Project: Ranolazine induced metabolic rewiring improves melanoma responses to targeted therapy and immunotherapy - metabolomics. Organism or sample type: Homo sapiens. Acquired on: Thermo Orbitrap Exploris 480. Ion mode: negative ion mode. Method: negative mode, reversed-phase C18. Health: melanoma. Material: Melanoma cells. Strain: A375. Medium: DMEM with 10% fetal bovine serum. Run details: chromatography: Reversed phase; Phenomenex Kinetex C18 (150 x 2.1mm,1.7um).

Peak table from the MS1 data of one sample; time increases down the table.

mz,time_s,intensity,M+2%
818.968,44,1.9e5,-
813.995,44,1.5e5,-
691.492,44,1.3e5,-
794.966,44,1.3e5,-
650.490,44,1.1e5,-
602.481,44,9.1e4,-
141.014,45,5.0e5,-
822.961,45,2.5e5,-
500.977,45,1.1e5,-
156.991,45,5.7e5,-
672.971,45,3.5e5,-
97.041,45,2.3e5,-
113.989,45,1.1e5,-
468.946,45,1.1e5,-
320.971,45,1.0e5,-
180.067,45,4.2e5,-
601.979,45,2.4e5,-
562.994,45,2.0e5,-
713.004,45,1.7e5,-
808.943,45,1.2e5,-
684.962,45,1.1e5,-
414.961,45,1.1e5,-
859.970,45,1.1e5,-
480.991,46,4.5e5,-
649.989,46,4.0e5,-
710.969,46,3.7e5,-
575.997,46,2.6e5,-
668.977,46,1.9e5,-
567.986,46,1.8e5,-
907.979,46,1.8e5,-
725.987,46,1.7e5,-
647.954,46,1.7e5,-
496.010,46,1.6e5,-
952.944,46,1.6e5,-
635.013,46,1.5e5,-
567.028,46,1.4e5,-
594.990,46,1.3e5,-
732.494,46,1.0e5,-
303.005,46,9.9e4,-
662.976,46,9.7e4,-
103.015,46,9.4e4,-
628.966,46,6.2e5,-
888.990,46,4.6e5,-
778.992,46,2.8e5,-
731.992,46,2.6e5,-
635.974,46,2.1e5,-
709.979,46,1.7e5,-
621.470,46,1.4e5,-
825.976,46,1.4e5,-
729.957,46,1.4e5,-
691.970,46,1.2e5,-
799.977,46,1.1e5,-
376.097,46,1.0e5,-
734.948,46,8.5e4,-
591.025,46,6.4e5,-
577.010,46,3.7e5,-
683.982,46,3.1e5,-
613.960,46,2.8e5,-
234.981,46,2.5e5,-
620.979,46,2.2e5,-
777.966,46,2.1e5,-
644.940,46,2.1e5,-
884.957,46,1.9e5,-
332.003,46,1.8e5,-
904.963,46,1.7e5,-
545.973,46,1.6e5,-
628.983,46,1.5e5,-
587.953,46,1.5e5,-
918.979,46,1.5e5,-
860.995,46,1.5e5,-
466.975,46,1.4e5,-
546.979,46,1.4e5,-
846.979,46,1.3e5,-
641.091,46,1.1e5,-
580.974,46,1.0e5,-
717.017,46,8.7e4,-
606.998,46,7.6e4,-
590.968,46,4.7e5,-
576.952,46,3.9e5,-
762.961,46,3.8e5,-
912.951,46,3.5e5,-
524.996,46,2.8e5,-
926.967,46,2.7e5,-
898.936,46,2.1e5,-
703.950,46,2.1e5,-
868.924,46,1.6e5,-
750.961,46,1.6e5,-
789.946,46,1.5e5,-
722.967,46,1.4e5,-
890.947,46,1.3e5,-
871.949,46,1.3e5,-
852.959,46,1.2e5,-
621.947,46,1.2e5,-
640.935,46,1.1e5,-
928.925,46,1.1e5,-
389.988,46,9.1e4,-
614.986,47,6.6e5,-
398.987,47,5.2e5,-
680.958,47,5.1e5,-
666.942,47,4.8e5,-
830.949,47,4.5e5,-
748.945,47,4.2e5,-
442.993,47,4.0e5,-
682.974,47,3.9e5,-
844.964,47,2.9e5,-
764.977,47,2.9e5,-
579.966,47,2.8e5,-
695.963,47,2.8e5,-
736.965,47,2.6e5,-
743.973,47,2.5e5,-
654.962,47,2.4e5,-
599.962,47,2.4e5,-
802.953,47,2.4e5,-
627.976,47,2.1e5,-
707.943,47,2.1e5,-
620.967,47,2.1e5,-
785.953,47,1.7e5,-
662.949,47,1.7e5,-
558.961,47,1.6e5,-
264.016,47,1.6e5,-
755.953,47,1.6e5,-
756.933,47,1.6e5,-
479.978,47,1.5e5,-
764.919,47,1.3e5,-
801.929,47,1.2e5,-
760.926,47,1.2e5,-
715.930,47,1.1e5,-
780.951,47,1.0e5,-
737.944,47,9.7e4,-
316.984,47,6.1e5,-
696.989,47,4.2e5,-
658.955,47,3.8e5,-
661.970,47,3.5e5,-
428.977,47,2.9e5,-
586.974,47,2.9e5,-
754.974,47,2.3e5,-
572.959,47,2.2e5,-
720.950,47,1.9e5,-
616.944,47,1.7e5,-
625.941,47,1.6e5,-
604.936,47,1.5e5,-
715.959,47,1.5e5,-
534.941,47,1.5e5,-
818.927,47,1.4e5,-
823.940,47,1.4e5,-
950.928,47,1.4e5,-
626.948,47,1.3e5,-
607.950,47,1.3e5,-
647.972,47,1.2e5,-
565.969,47,1.1e5,-
655.941,47,1.1e5,-
641.943,47,1.1e5,-
727.941,47,1.1e5,-
659.935,47,9.1e4,-
572.939,47,1.3e5,-
633.927,47,1.2e5,-
611.943,47,8.6e4,-
600.971,47,5.2e5,-
360.989,47,3.4e5,-
640.964,47,2.4e5,-
494.949,47,2.3e5,-
673.950,47,2.2e5,-
384.972,47,2.0e5,-
591.947,47,2.0e5,-
606.952,47,1.7e5,-
113.993,47,1.6e5,-
682.916,47,1.6e5,-
531.957,47,1.4e5,-
565.951,47,1.2e5,-
846.922,47,1.1e5,-
860.938,47,9.9e4,-
654.943,47,9.3e4,-
577.931,47,8.3e4,-
490.955,47,7.2e4,-
508.965,48,3.7e5,-
346.974,48,2.1e5,-
638.947,48,2.1e5,-
854.910,48,2.0e5,-
788.938,48,2.0e5,-
668.958,48,2.0e5,-
633.956,48,1.9e5,-
278.986,48,1.9e5,-
411.991,48,1.9e5,-
816.932,48,1.8e5,-
551.953,48,1.8e5,-
592.926,48,1.6e5,-
870.941,48,1.5e5,-
585.947,48,1.4e5,-
302.969,48,1.3e5,-
856.924,48,1.3e5,-
480.933,48,1.3e5,-
238.994,48,1.2e5,-
936.913,48,1.2e5,-
922.896,48,1.2e5,-
618.951,48,1.1e5,-
580.946,48,9.9e4,-
749.949,48,9.5e4,-
826.915,48,8.5e4,-
532.983,48,6.7e5,-
562.936,48,2.0e5,-
678.922,48,1.4e5,-
706.935,48,1.3e5,-
592.955,48,1.3e5,-
645.937,48,1.2e5,-
684.932,48,1.2e5,-
786.922,48,1.2e5,-
538.964,48,1.1e5,-
638.911,48,8.7e4,-
171.028,48,8.3e4,-
518.967,48,6.3e5,-
464.959,48,4.8e5,-
598.955,48,3.3e5,-
426.961,48,2.6e5,-
652.927,48,2.1e5,-
548.957,48,2.0e5,-
772.906,48,1.8e5,-
690.903,48,1.5e5,-
638.929,48,1.3e5,-
622.916,48,1.2e5,-
543.938,48,1.1e5,-
692.919,48,9.7e4,-
600.942,48,8.4e4,-
315.972,48,8.0e4,-
436.964,48,5.1e5,-
584.939,48,3.9e5,-
516.952,48,2.7e5,-
452.938,48,1.4e5,-
676.888,48,1.1e5,-
245.078,48,7.6e4,-
706.877,48,6.5e4,-
698.918,48,5.7e4,-
586.955,49,3.8e5,-
614.928,49,9.7e4,-
509.943,49,8.7e4,-
744.912,49,8.6e4,-
544.945,49,7.1e4,-
596.920,49,6.8e4,-
671.915,49,6.3e4,-
529.940,49,5.4e4,-
722.909,49,4.8e4,-
382.956,49,4.9e5,-
532.947,49,1.9e5,-
368.940,49,1.5e5,-
182.013,49,1.4e5,-
600.913,49,1.3e5,-
758.891,49,1.1e5,-
704.919,49,9.8e4,-
716.879,49,7.9e4,-
586.898,49,7.5e4,-
728.879,49,7.4e4,-
678.904,49,5.5e4,-
71.011,49,5.4e4,-
450.980,49,5.9e5,-
504.952,49,3.2e5,-
434.949,49,3.0e5,-
344.958,49,2.4e5,-
412.946,49,1.9e5,-
450.944,49,1.6e5,-
662.908,49,8.7e4,-
524.949,49,7.0e4,-
580.905,49,6.2e4,-
200.955,49,6.0e4,-
494.923,49,5.0e4,-
624.932,50,2.0e5,-
142.996,50,1.4e5,-
540.913,50,1.1e5,-
646.877,50,6.8e4,-
264.971,50,5.4e4,-
490.915,50,5.2e4,-
642.896,50,5.2e4,-
572.918,50,5.0e4,-
502.936,50,3.3e5,-
262.955,50,2.3e5,-
152.978,50,2.2e5,-
570.924,50,2.0e5,-
330.943,50,1.8e5,-
542.929,50,1.7e5,-
608.900,50,1.7e5,-
556.944,50,1.6e5,-
594.885,50,1.2e5,-
135.031,50,1.1e5,-
714.865,50,7.7e4,-
196.983,50,7.1e4,-
290.924,50,6.3e4,-
514.917,50,6.2e4,-
504.894,50,6.0e4,-
518.931,50,5.8e4,-
117.056,50,5.3e4,-
368.977,50,6.4e5,-
354.961,50,5.0e5,-
474.941,50,1.5e5,-
302.948,50,1.1e5,-
71.014,50,1.1e5,-
730.896,50,8.8e4,-
648.893,50,8.5e4,-
640.905,50,7.0e4,-
542.871,50,5.6e4,-
624.874,50,5.3e4,-
610.916,50,1.1e5,-
556.908,51,9.1e4,-
384.951,51,1.2e5,-
369.980,51,6.2e4,-
514.897,51,5.1e4,-
744.875,51,4.9e4,-
300.953,51,4.2e5,-
422.949,51,2.6e5,-
370.935,51,1.1e5,-
566.890,51,6.9e4,-
313.078,51,6.9e4,-
78.919,51,5.5e4,-
252.083,51,4.8e4,-
338.930,51,3.2e5,-
406.917,51,1.7e5,-
518.910,51,1.0e5,-
632.861,51,8.9e4,-
408.933,51,8.9e4,-
316.927,51,7.6e4,-
436.907,51,7.5e4,-
450.922,51,7.5e4,-
438.923,51,7.4e4,-
304.940,51,7.2e4,-
206.929,51,6.6e4,-
590.851,51,6.0e4,-
552.874,51,5.8e4,-
151.026,51,5.7e4,-
604.866,51,5.6e4,-
89.024,52,4.9e5,-
340.945,52,2.2e5,-
488.920,52,1.8e5,-
248.939,52,1.5e5,-
490.936,52,1.2e5,-
564.874,52,7.9e4,-
398.930,52,7.4e4,-
246.960,52,7.2e4,-
352.945,52,3.4e5,-
394.896,52,5.2e4,-
526.897,52,1.4e5,-
444.894,52,1.2e5,-
550.858,52,8.1e4,-
588.835,52,5.7e4,-
172.958,52,5.6e4,-
420.933,53,2.9e5,-
512.882,53,9.1e4,-
474.905,53,8.2e4,-
288.932,53,8.2e4,-
476.899,53,5.1e4,-
272.958,53,5.9e5,-
190.955,53,4.6e5,-
310.935,53,2.4e5,-
378.922,53,1.8e5,-
528.913,53,1.1e5,-
286.916,53,9.7e4,-
85.029,53,7.9e4,-
326.930,53,5.9e4,-
262.929,53,5.5e4,-
182.989,53,1.6e5,-
188.939,53,1.3e5,-
368.919,53,7.7e4,-
484.887,53,7.5e4,-
498.902,53,6.7e4,-
94.981,53,1.5e5,-
220.945,53,1.2e5,-
164.978,53,9.8e4,-
596.900,53,6.4e4,-
234.924,53,5.6e4,-
460.926,54,1.7e5,-
122.968,54,5.1e4,-
270.942,54,4.0e5,-
218.950,54,3.5e5,-
162.960,54,3.0e5,-
100.986,54,2.2e5,-
458.910,54,1.1e5,-
230.948,54,6.5e4,-
180.926,54,5.6e4,-
400.868,54,5.5e4,-
468.855,54,5.5e4,-
121.030,54,2.6e5,-
228.932,54,2.3e5,-
256.927,54,2.2e5,-
376.907,54,1.4e5,-
244.963,54,1.1e5,-
362.891,54,8.6e4,-
416.899,54,7.8e4,-
294.904,54,7.4e4,-
354.904,54,6.9e4,-
87.020,54,6.6e4,-
268.924,54,6.1e4,-
612.796,54,5.8e4,-
430.879,54,5.8e4,-
522.864,54,4.9e4,-
392.938,54,1.8e5,-
296.919,54,1.5e5,-
446.910,54,1.1e5,-
324.914,54,1.1e5,-
286.937,54,9.4e4,-
334.896,54,7.8e4,-
364.907,54,7.5e4,-
482.871,54,6.9e4,-
356.919,54,5.1e4,-
116.929,55,6.8e5,-
